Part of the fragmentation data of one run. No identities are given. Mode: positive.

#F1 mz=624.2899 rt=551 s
m/z: 624.2902, 545.2549, 546.2550, 573.2486, 535.2704, 564.2709, 622.0294, 605.2761, 503.2443, 477.2272
rel_int: 100, 62, 30, 27, 24, 20, 20, 19, 16, 13

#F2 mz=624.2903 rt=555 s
m/z: 545.2554, 624.2904, 573.2501, 546.2574, 605.2755, 574.2521, 606.2782, 535.2687, 564.2734, 547.2623
rel_int: 100, 80, 35, 31, 27, 13, 13, 12, 9, 9

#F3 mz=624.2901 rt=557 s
m/z: 545.2552, 624.2896, 546.2570, 573.2492, 605.2756, 574.2507, 535.2696, 606.2783, 459.2167, 503.2419
rel_int: 100, 76, 42, 37, 34, 14, 11, 10, 9, 9

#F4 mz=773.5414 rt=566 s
m/z: 115.0741, 161.1152, 175.1333, 291.2173, 397.3181, 621.4156, 173.1190, 215.1513, 219.1608, 679.4445
rel_int: 100, 75, 52, 48, 47, 46, 43, 43, 41, 41

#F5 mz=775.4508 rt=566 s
m/z: 775.4515, 432.1984, 366.2409, 368.2017, 367.2473, 433.2025, 103.0747, 233.1747, 175.1350, 148.0761
rel_int: 100, 14, 13, 9, 5, 5, 4, 4, 3, 3

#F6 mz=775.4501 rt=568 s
m/z: 775.4513, 432.1966, 368.2027, 366.2411, 173.1159, 117.0910, 433.1984, 505.3291, 607.4135, 174.0901
rel_int: 100, 15, 9, 7, 7, 6, 5, 5, 5, 5

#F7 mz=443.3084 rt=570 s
m/z: 188.0529, 443.3083, 189.0558, 205.0787, 190.0489, 173.0262, 441.1862, 441.3781, 151.1460, 179.0661
rel_int: 100, 69, 24, 21, 7, 5, 4, 4, 3, 3

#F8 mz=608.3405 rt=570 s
m/z: 608.3420, 403.2462, 404.2469, 605.4042, 316.1345, 606.4280, 155.0674, 359.2182, 317.2098, 391.1812
rel_int: 100, 90, 27, 9, 9, 8, 8, 8, 8, 7

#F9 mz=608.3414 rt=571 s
m/z: 608.3416, 403.2454, 404.2471, 605.4302, 435.2112, 254.0956, 405.2543, 353.2401, 315.1922, 606.4213
rel_int: 100, 78, 24, 8, 8, 7, 7, 6, 6, 6

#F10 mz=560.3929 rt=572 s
m/z: 560.3926, 182.0804, 326.1986, 558.3576, 151.1324, 359.2265, 200.1576, 299.1665
rel_int: 100, 10, 4, 4, 4, 4, 3, 3

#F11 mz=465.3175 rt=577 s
m/z: 465.3185, 188.0460
rel_int: 100, 10

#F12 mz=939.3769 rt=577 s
m/z: 939.3779, 147.1014, 549.3628, 629.2781, 937.6760, 935.4171, 219.1615
rel_int: 100, 10, 7, 5, 5, 5, 5

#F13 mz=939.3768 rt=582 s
m/z: 939.3766, 474.3177, 935.4202, 490.2922, 277.2016, 108.0855, 329.2420, 149.0302, 235.0953, 936.4345
rel_int: 100, 3, 3, 3, 3, 2, 2, 2, 2, 2

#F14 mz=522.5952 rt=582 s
m/z: 522.5970, 270.3170
rel_int: 100, 10

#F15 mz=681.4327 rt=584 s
m/z: 681.4367, 678.4588, 376.2311, 679.4531, 374.2148, 173.1170, 231.1591, 105.0683, 377.2300, 97.0094
rel_int: 100, 34, 33, 23, 15, 13, 12, 11, 9, 9

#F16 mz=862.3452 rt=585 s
m/z: 474.3186, 475.3220, 161.1161, 175.1335, 219.1589, 491.3189, 115.0751, 549.3571, 447.2929, 117.0901
rel_int: 100, 36, 21, 20, 17, 17, 17, 15, 15, 14

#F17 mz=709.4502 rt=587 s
m/z: 709.4492, 519.3301, 493.3135, 217.1416, 520.3274, 475.3232, 494.3144, 474.3220, 259.1344, 221.1303
rel_int: 100, 39, 30, 28, 27, 24, 22, 20, 18, 17

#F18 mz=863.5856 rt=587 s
m/z: 474.3177, 475.3203, 117.0902, 161.1167, 665.4455, 219.1564, 607.4012, 175.1340, 263.1845, 233.1757
rel_int: 100, 31, 22, 15, 14, 14, 14, 13, 13, 13

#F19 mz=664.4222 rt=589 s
m/z: 664.4218, 449.2870, 475.3011, 216.1414, 450.2921, 476.3065, 217.1436, 218.1382, 451.2890, 219.1446
rel_int: 100, 40, 22, 14, 14, 13, 8, 8, 5, 3

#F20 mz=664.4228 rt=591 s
m/z: 664.4233, 449.2879, 475.3041, 450.2905, 216.1415, 217.1448, 476.3067, 218.1390, 451.2935, 477.3124
rel_int: 100, 45, 31, 13, 13, 9, 8, 6, 3, 2

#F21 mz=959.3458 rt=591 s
m/z: 959.3455, 186.1168, 149.0189, 117.0940, 637.4035, 475.3256, 115.0743, 549.3487, 767.5082, 103.0789
rel_int: 100, 7, 6, 6, 6, 6, 6, 6, 6, 6

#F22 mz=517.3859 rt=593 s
m/z: 517.3856, 125.0824, 95.0849
rel_int: 100, 2, 2

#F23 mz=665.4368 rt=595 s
m/z: 665.4374, 449.2904, 475.3057, 493.2560, 476.3077, 450.2904, 228.1504, 662.4832, 216.1415, 608.3934
rel_int: 100, 16, 12, 10, 4, 4, 4, 4, 3, 3

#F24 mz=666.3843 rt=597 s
m/z: 666.3857, 664.4178, 449.2863, 493.2603, 475.3049, 450.2955, 177.1585, 476.3055, 215.1498, 511.3272
rel_int: 100, 86, 50, 39, 27, 9, 8, 8, 8, 8

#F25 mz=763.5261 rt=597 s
m/z: 393.2964, 394.3017, 175.1328, 115.0753, 184.0714, 737.4968, 117.0927, 760.5729, 621.4083, 389.2475
rel_int: 100, 34, 19, 19, 18, 18, 18, 13, 12, 11

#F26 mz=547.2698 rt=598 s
m/z: 547.2693, 461.1930, 488.2431, 487.2459, 516.2551, 504.2583, 475.2135, 477.2341, 476.2149, 476.2564
rel_int: 100, 13, 13, 12, 12, 11, 10, 9, 8, 7

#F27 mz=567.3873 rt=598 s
m/z: 567.3870, 229.0681, 285.2780, 565.3856, 172.0971
rel_int: 100, 16, 11, 8, 7

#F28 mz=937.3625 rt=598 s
m/z: 937.3659, 149.0229, 401.1233, 199.0743, 235.0958, 383.1138, 567.3840, 217.0856, 402.1280, 236.1016
rel_int: 100, 73, 68, 56, 44, 35, 23, 23, 17, 14

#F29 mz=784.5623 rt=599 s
m/z: 393.2969, 413.2659, 394.2990, 414.2682, 173.1196, 175.1322, 184.0715, 415.2744
rel_int: 100, 43, 28, 10, 4, 4, 3, 3

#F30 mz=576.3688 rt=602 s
m/z: 576.3685, 361.2344, 387.2523, 216.1388, 362.2390, 217.1440, 388.2532, 218.1376, 363.2415, 249.1083
rel_int: 100, 44, 18, 13, 12, 5, 4, 3, 3, 3

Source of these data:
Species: Cyanobacteria
Mass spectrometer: maXis
Study: Cyanobacteria Plate 32 33 34
